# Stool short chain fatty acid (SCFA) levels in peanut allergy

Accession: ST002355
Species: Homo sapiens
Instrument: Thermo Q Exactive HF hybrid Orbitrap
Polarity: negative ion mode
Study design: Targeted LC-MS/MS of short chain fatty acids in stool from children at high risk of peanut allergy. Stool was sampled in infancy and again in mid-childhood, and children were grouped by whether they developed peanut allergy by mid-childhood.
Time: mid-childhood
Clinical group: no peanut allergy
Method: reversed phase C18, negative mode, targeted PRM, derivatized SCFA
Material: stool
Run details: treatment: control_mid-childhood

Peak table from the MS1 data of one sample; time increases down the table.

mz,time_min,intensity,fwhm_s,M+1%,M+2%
154.0137,5.26,5.7e3,3,-,-
199.8991,5.27,1.3e4,4,-,-
332.9325,5.27,6.9e3,16,-,-
155.0454,5.27,6.3e3,9,-,-
160.9146,5.27,6.0e3,5,-,-
193.9263,5.27,5.4e3,16,-,-
249.9050,5.27,6.9e3,29,-,-
363.8895,5.27,5.7e3,5,-,-
416.8474,5.27,5.6e3,15,-,-
276.9225,5.28,6.8e3,16,-,-
168.9053,5.28,4.9e3,5,-,-
161.8933,5.28,6.8e3,30,-,-
334.8809,5.28,5.2e3,4,-,-
204.9366,5.28,5.1e3,7,-,-
282.0735,5.29,1.1e4,3,-,-
183.9126,5.29,6.2e3,15,-,-
344.9793,5.29,6.1e3,4,-,-
300.9194,5.29,6.1e3,4,-,-
168.0020,5.29,5.7e3,3,-,-
240.9248,5.29,5.2e3,15,-,-
224.8828,5.29,5.0e3,3,-,-
359.8531,5.29,6.1e3,11,-,-
460.8575,5.29,5.4e3,4,-,-
259.9186,5.29,5.3e3,3,-,-
420.1533,5.29,4.8e3,2,-,-
151.0392,5.29,6.9e3,31,-,-
219.8624,5.29,6.5e3,10,-,-
222.9194,5.29,5.9e3,7,-,-
226.8999,5.29,5.7e3,6,-,-
231.9554,5.29,5.3e3,4,-,-
220.9127,5.29,5.0e3,5,-,-
326.8549,5.29,4.9e3,11,-,-
265.9280,5.30,5.4e3,6,-,-
166.0137,5.30,6.8e3,3,-,-
177.9516,5.30,5.5e3,6,-,-
441.8932,5.30,5.0e3,15,-,-
222.8858,5.31,8.4e3,39,-,-
468.8973,5.31,7.4e3,5,-,-
400.9099,5.31,7.3e3,8,-,-
390.8923,5.31,6.4e3,6,-,-
410.8130,5.31,5.7e3,10,-,-
182.9211,5.31,1.9e4,2,-,-
392.8702,5.31,8.0e3,12,-,-
341.9060,5.31,6.8e3,10,-,-
264.8725,5.31,6.6e3,4,-,-
242.8777,5.31,4.9e3,2,-,-
174.9154,5.32,1.8e4,4,-,-
235.8632,5.32,1.1e4,4,-,-
292.8705,5.32,5.7e3,4,-,-
174.9334,5.32,5.6e3,9,-,-
393.8501,5.32,4.9e3,4,-,-
355.8617,5.32,5.3e3,5,-,-
282.0193,5.33,7.6e3,2,-,-
163.0393,5.33,6.0e3,4,-,-
207.9758,5.33,5.3e3,13,-,-
232.7639,5.33,5.3e3,8,-,-
320.8913,5.33,5.1e3,15,-,-
199.8993,5.33,1.5e4,4,-,-
216.9370,5.33,6.8e3,19,-,-
287.9130,5.33,6.2e3,3,-,-
284.9549,5.33,5.5e3,7,-,-
294.9152,5.33,5.2e3,8,-,-
414.8905,5.33,5.0e3,9,-,-
422.9453,5.33,4.9e3,2,-,-
274.9606,5.34,6.8e3,21,-,-
169.0863,5.34,5.0e3,2,-,-
166.0137,5.34,7.5e3,2,-,-
172.8673,5.34,6.2e3,24,-,-
235.9901,5.35,1.4e4,10,-,-
155.8734,5.35,5.1e3,5,-,-
174.9964,5.35,2.4e4,10,-,-
420.2737,5.35,9.2e3,3,-,-
271.9246,5.35,5.1e3,11,-,-
346.1161,5.35,5.1e3,2,-,-
263.8896,5.35,5.0e3,4,-,-
238.0833,5.35,1.5e4,3,-,-
350.1839,5.35,1.2e4,3,-,-
331.1093,5.35,8.0e3,3,-,-
254.9417,5.36,6.2e3,8,-,-
265.0946,5.36,3.0e4,3,-,-
268.1135,5.36,2.9e4,4,-,-
314.8743,5.36,8.0e3,27,-,-
179.0344,5.36,5.1e3,4,-,-
249.0303,5.36,4.9e3,18,-,-
380.9233,5.36,4.8e3,4,-,-
303.9503,5.37,5.9e3,9,-,-
481.8773,5.37,5.6e3,8,-,-
181.0157,5.37,1.3e4,11,-,-
328.0904,5.37,7.5e3,4,-,-
243.0103,5.37,7.1e3,19,-,-
237.9076,5.37,5.3e3,7,-,-
452.8633,5.37,5.1e3,2,-,-
182.9211,5.38,1.9e4,8,-,-
281.8551,5.38,5.1e3,2,-,-
482.8124,5.38,5.0e3,3,-,-
418.8466,5.38,4.8e3,4,-,-
166.0137,5.38,8.2e3,6,-,-
324.9430,5.38,6.6e3,38,-,-
207.9839,5.38,6.5e3,18,-,-
422.9456,5.38,5.6e3,2,-,-
280.9385,5.38,5.2e3,7,-,-
309.8799,5.38,5.1e3,7,-,-
300.9196,5.38,4.8e3,4,-,-
196.9435,5.38,4.8e3,3,-,-
214.9484,5.38,6.6e3,15,-,-
317.8926,5.38,5.6e3,3,-,-
296.8826,5.38,4.8e3,5,-,-
423.8437,5.39,5.8e3,9,-,-
341.9061,5.39,4.8e3,2,-,-
199.8993,5.40,1.3e4,5,-,-
332.9225,5.40,1.1e4,22,-,-
296.8906,5.40,8.6e3,29,-,-
227.9667,5.40,6.3e3,31,-,-
468.8975,5.40,5.3e3,3,-,-
433.8374,5.40,5.3e3,7,-,-
223.0472,5.40,8.3e3,4,-,-
155.8733,5.40,6.0e3,7,-,-
220.9128,5.40,5.4e3,6,-,-
348.8596,5.40,4.8e3,2,-,-
333.8959,5.41,6.8e3,7,-,-
168.0020,5.41,5.3e3,6,-,-
469.9137,5.41,5.3e3,8,-,-
316.8966,5.41,5.1e3,1,-,-
184.9498,5.41,4.9e3,2,-,-
174.9978,5.42,1.5e4,1,-,-
235.9923,5.43,8.1e3,1,-,-
181.0170,5.43,7.1e3,1,-,-
366.8881,5.43,6.6e3,13,-,-
421.8429,5.43,5.5e3,6,-,-
259.9196,5.43,5.4e3,12,-,-
192.8900,5.43,5.1e3,8,-,-
228.9028,5.43,1.1e4,41,-,-
207.0119,5.43,7.3e3,5,-,-
215.9263,5.43,5.9e3,4,-,-
380.9233,5.43,5.2e3,6,-,-
163.0393,5.43,4.9e3,5,-,-
180.8128,5.44,8.2e3,18,-,-
271.9022,5.44,5.9e3,6,-,-
165.9299,5.44,5.2e3,3,-,-
199.8991,5.45,1.0e4,3,-,-
339.9122,5.45,7.0e3,10,-,-
174.9334,5.45,5.3e3,4,-,-
410.8131,5.45,5.3e3,2,-,-
174.9158,5.45,1.0e4,2,-,-
281.8551,5.45,5.0e3,5,-,-
180.9307,5.45,4.8e3,1,-,-
226.9006,5.46,5.7e3,3,-,-
287.9130,5.46,5.1e3,10,-,-
235.8639,5.46,4.9e3,1,-,-
287.0637,5.46,1.8e4,3,-,-
260.0447,5.46,1.0e4,3,-,-
191.1073,5.46,4.9e3,8,-,-
300.9195,5.46,4.8e3,4,-,-
292.0555,5.46,1.3e4,3,-,-
395.9619,5.46,5.5e3,9,-,-
186.8875,5.47,5.3e3,6,-,-
228.9635,5.47,7.1e3,55,-,-
244.9603,5.47,5.5e3,14,-,-
220.9127,5.47,5.0e3,2,-,-
434.8736,5.47,5.0e3,9,-,-
276.9801,5.48,5.8e3,4,-,-
390.8925,5.48,5.7e3,6,-,-
222.9194,5.48,5.3e3,6,-,-
332.9325,5.48,4.8e3,2,-,-
154.0138,5.48,7.0e3,4,-,-
154.9457,5.48,6.4e3,9,-,-
289.8906,5.48,5.6e3,3,-,-
482.8123,5.48,5.1e3,3,-,-
366.1722,5.49,2.6e4,3,-,-
429.1680,5.49,1.3e4,3,-,-
249.9050,5.49,6.6e3,11,-,-
416.8474,5.49,6.2e3,6,-,-
226.1105,5.49,5.2e3,3,-,-
481.8772,5.49,5.0e3,7,-,-
242.8756,5.49,7.3e3,17,-,-
290.8738,5.49,7.1e3,24,-,-
239.9351,5.49,5.5e3,4,-,-
207.0510,5.49,5.2e3,3,-,-
359.8532,5.49,5.1e3,4,-,-
179.9997,5.49,5.0e3,2,-,-
199.8991,5.50,1.2e4,2,-,-
177.9517,5.50,5.4e3,8,-,-
336.1319,5.50,4.9e3,3,-,-
300.9322,5.50,4.8e3,7,-,-
288.9149,5.50,5.8e3,13,-,-
193.9263,5.50,5.4e3,2,-,-
173.0814,5.51,3.0e4,5,-,-
414.8904,5.51,8.6e3,9,-,-
166.0137,5.51,6.2e3,5,-,-
348.8597,5.51,5.9e3,3,-,-
265.9280,5.51,5.5e3,6,-,-
240.9248,5.51,5.1e3,4,-,-
237.9561,5.51,5.0e3,9,-,-
182.9210,5.51,1.6e4,5,-,-
180.8120,5.51,9.4e3,79,-,-
363.8762,5.51,4.9e3,5,-,-
392.9521,5.52,1.6e4,9,-,-
316.0168,5.52,8.5e3,10,-,-
225.0619,5.52,7.2e3,29,-,-
209.8335,5.52,5.5e3,6,-,-
341.9060,5.52,5.3e3,3,-,-
272.9446,5.52,5.3e3,11,-,-
294.0348,5.52,3.1e4,9,-,-
279.9380,5.52,2.1e4,8,-,-
178.0253,5.52,1.9e4,9,-,-
301.0309,5.52,7.8e3,10,-,-
264.0742,5.52,5.0e3,5,-,-
271.9246,5.52,4.9e3,2,-,-
267.8483,5.52,4.8e3,2,-,-
324.9643,5.52,1.5e4,9,-,-
244.8882,5.52,6.1e3,9,-,-
173.1178,5.52,5.5e3,3,-,-
237.9076,5.53,6.3e3,4,-,-
267.9091,5.53,5.0e3,2,-,-
294.0736,5.53,1.2e4,4,-,-
261.9659,5.53,7.6e3,5,-,-
361.0909,5.53,7.5e3,6,-,-
447.9100,5.53,6.3e3,20,-,-
363.8891,5.53,6.3e3,8,-,-
316.9326,5.53,6.0e3,4,-,-
460.8575,5.53,5.5e3,3,-,-
204.9366,5.53,5.2e3,9,-,-
197.0427,5.53,5.0e3,3,-,-
309.9999,5.53,5.0e3,2,-,-
179.0331,5.54,7.6e3,8,-,-
162.8384,5.54,6.9e3,9,-,-
281.9355,5.54,6.5e3,6,-,-
259.9679,5.54,6.2e3,6,-,-
186.9334,5.54,6.0e3,5,-,-
390.8925,5.54,5.4e3,5,-,-
169.0500,5.54,8.6e3,15,-,-
416.0029,5.54,6.7e3,6,-,-
301.8783,5.54,6.0e3,2,-,-
324.9085,5.54,5.8e3,19,-,-
280.9276,5.55,1.1e4,9,-,-
376.9043,5.55,8.1e3,23,-,-
422.9455,5.55,7.5e3,7,-,-
261.8927,5.55,5.4e3,2,-,-
160.9147,5.55,5.0e3,6,-,-
179.9977,5.55,2.7e4,8,-,-
306.9037,5.55,1.0e4,9,-,-
168.9232,5.55,8.8e3,61,-,-
339.9123,5.55,7.4e3,7,-,-
174.9335,5.55,6.7e3,4,-,-
215.9263,5.55,6.7e3,3,-,-
169.0864,5.55,5.8e3,7,-,-
187.8731,5.55,5.2e3,8,-,-
314.9356,5.55,1.9e4,9,-,-
304.9071,5.55,1.5e4,8,-,-
182.9209,5.55,1.5e4,3,-,-
283.9296,5.55,5.7e3,4,-,-
198.9223,5.55,5.5e3,2,-,-
226.0468,5.55,5.1e3,7,-,-
438.8745,5.56,7.7e3,53,-,-
301.0794,5.56,7.6e3,5,-,-
155.8733,5.56,5.8e3,6,-,-
271.9022,5.56,5.3e3,2,-,-
321.0538,5.56,4.9e3,3,-,-
289.8906,5.56,4.9e3,7,-,-
347.1141,5.56,1.2e4,2,-,-
316.0613,5.56,5.5e3,2,-,-
287.9130,5.56,5.1e3,5,-,-
279.1102,5.57,8.2e3,3,-,-
447.9102,5.57,6.4e3,1,-,-
378.1902,5.57,6.3e3,2,-,-
272.9446,5.57,6.2e3,7,-,-
231.9555,5.57,5.8e3,5,-,-
166.0135,5.57,5.5e3,1,-,-
308.9123,5.57,5.5e3,6,-,-
424.1541,5.57,5.3e3,1,-,-
174.9140,5.57,2.5e4,16,-,-
282.1099,5.57,1.2e4,3,-,-
180.9289,5.57,1.2e4,16,-,-
249.0321,5.57,8.6e3,13,-,-
359.8531,5.57,5.8e3,1,-,-
267.8483,5.57,5.1e3,7,-,-
423.8434,5.57,5.0e3,4,-,-
254.9267,5.57,4.9e3,4,-,-
248.8910,5.57,4.8e3,7,-,-
166.9260,5.58,1.5e4,44,-,-
310.0217,5.58,5.3e3,3,-,-
199.8992,5.58,1.3e4,6,-,-
180.0851,5.58,1.2e4,5,-,-
388.0383,5.58,1.0e4,3,-,-
342.0324,5.58,9.0e3,2,-,-
224.8829,5.58,5.8e3,7,-,-
483.8548,5.58,5.4e3,4,-,-
163.8967,5.58,5.3e3,4,-,-
298.8877,5.58,5.1e3,3,-,-
171.9404,5.58,5.0e3,7,-,-
181.0165,5.59,7.0e3,4,-,-
193.9263,5.59,6.6e3,4,-,-
189.0528,5.59,6.2e3,10,-,-
382.0212,5.59,6.2e3,3,-,-
303.9324,5.59,5.0e3,4,-,-
216.9370,5.59,4.9e3,1,-,-
249.9050,5.59,6.7e3,8,-,-
332.9325,5.59,5.3e3,4,-,-
292.8706,5.59,5.1e3,5,-,-
182.9209,5.60,1.4e4,2,-,-
190.9041,5.60,5.9e3,9,-,-
173.1178,5.60,5.8e3,6,-,-
333.8956,5.60,7.9e3,13,-,-
377.8443,5.60,7.1e3,8,-,-
296.1255,5.60,6.2e3,2,-,-
325.9067,5.60,5.3e3,5,-,-
264.9096,5.61,4.9e3,4,-,-
161.0450,5.61,4.8e3,2,-,-
329.1372,5.62,2.4e4,3,-,-
375.1428,5.62,1.8e4,2,-,-
244.9604,5.62,6.4e3,5,-,-
240.9247,5.62,5.9e3,2,-,-
365.9026,5.62,5.4e3,4,-,-
182.9209,5.62,1.6e4,1,-,-
392.1332,5.62,7.8e3,2,-,-
441.8932,5.62,6.8e3,9,-,-
160.8413,5.62,5.0e3,6,-,-
174.9975,5.63,2.2e4,5,-,-
196.9465,5.63,1.1e4,28,-,-
177.9517,5.63,6.6e3,7,-,-
160.9147,5.63,6.0e3,2,-,-
198.9223,5.63,5.5e3,4,-,-
348.8597,5.63,5.1e3,6,-,-
215.9263,5.63,5.1e3,3,-,-
267.8872,5.63,6.5e3,5,-,-
204.9366,5.63,5.4e3,5,-,-
182.9211,5.64,1.6e4,7,-,-
174.9145,5.65,2.2e4,3,-,-
384.8629,5.65,7.8e3,25,-,-
270.9488,5.65,5.5e3,7,-,-
231.8713,5.65,5.5e3,3,-,-
174.9974,5.65,1.9e4,2,-,-
273.0634,5.65,1.8e4,3,-,-
185.0062,5.65,6.3e3,6,-,-
154.0138,5.65,5.9e3,10,-,-
165.9300,5.65,5.0e3,3,-,-
411.8554,5.66,7.4e3,21,-,-
192.9323,5.66,6.9e3,7,-,-
395.9619,5.66,5.6e3,1,-,-
215.0096,5.66,2.2e4,3,-,-
180.9294,5.66,1.2e4,4,-,-
171.0194,5.66,8.4e3,6,-,-
154.9458,5.66,6.7e3,3,-,-
344.9794,5.66,6.0e3,3,-,-
363.8761,5.66,5.7e3,4,-,-
194.0078,5.67,2.1e4,2,-,-
297.9621,5.67,1.3e4,6,-,-
463.8966,5.67,7.9e3,57,-,-
256.9373,5.67,5.6e3,3,-,-
492.8066,5.67,5.5e3,7,-,-
216.9370,5.67,5.2e3,2,-,-
385.9395,5.67,9.5e3,20,-,-
187.9339,5.67,8.6e3,9,-,-
154.9274,5.67,6.4e3,7,-,-
343.8940,5.67,6.2e3,11,-,-
309.8800,5.67,5.1e3,3,-,-
235.9910,5.68,1.2e4,6,-,-
366.9312,5.68,9.5e3,1,-,-
243.0118,5.68,7.6e3,6,-,-
323.9096,5.68,6.9e3,24,-,-
332.9330,5.68,6.5e3,3,-,-
174.9964,5.68,2.5e4,2,-,-
294.8854,5.68,1.3e4,96,-,-
181.0159,5.68,1.3e4,7,-,-
180.8125,5.68,1.0e4,5,-,-
229.9372,5.68,7.4e3,3,-,-
376.9043,5.68,7.2e3,6,-,-
436.8777,5.69,1.4e4,34,-,-
195.1092,5.69,7.6e3,1,-,-
401.1712,5.69,1.4e4,2,-,-
288.9368,5.70,1.3e4,3,-,-
184.8893,5.70,8.4e3,7,-,-
321.9414,5.70,2.5e4,5,-,-
155.0306,5.70,1.3e4,4,-,-
314.9244,5.70,1.2e4,10,-,-
301.1237,5.70,9.0e3,2,-,-
174.9144,5.71,2.8e4,9,-,-
350.9242,5.71,1.3e4,7,-,-
262.0759,5.71,1.1e4,3,-,-
477.9739,5.71,2.9e4,5,-,-
228.9602,5.71,1.4e4,5,-,-
298.9700,5.71,1.0e4,4,-,-
431.1273,5.72,2.7e4,7,-,-
462.8793,5.72,1.5e4,7,-,-
442.8945,5.72,1.4e4,11,-,-
261.0690,5.72,1.2e4,3,-,-
362.9415,5.72,9.3e3,7,-,-
295.0530,5.72,1.6e4,5,-,-
420.9073,5.72,1.3e4,12,-,-
308.9166,5.72,2.4e4,143,-,-
162.0188,5.72,2.0e4,3,-,-
250.9649,5.72,1.8e4,33,-,-
179.0647,5.72,1.6e4,4,-,-
366.9890,5.72,1.5e4,5,-,-
277.0024,5.73,2.6e4,5,-,-
153.0630,5.73,2.4e4,6,-,-
407.9910,5.73,2.4e4,5,-,-
277.0944,5.73,2.3e4,2,-,-
318.9222,5.73,2.1e4,2,-,-
297.0009,5.73,2.0e4,4,-,-
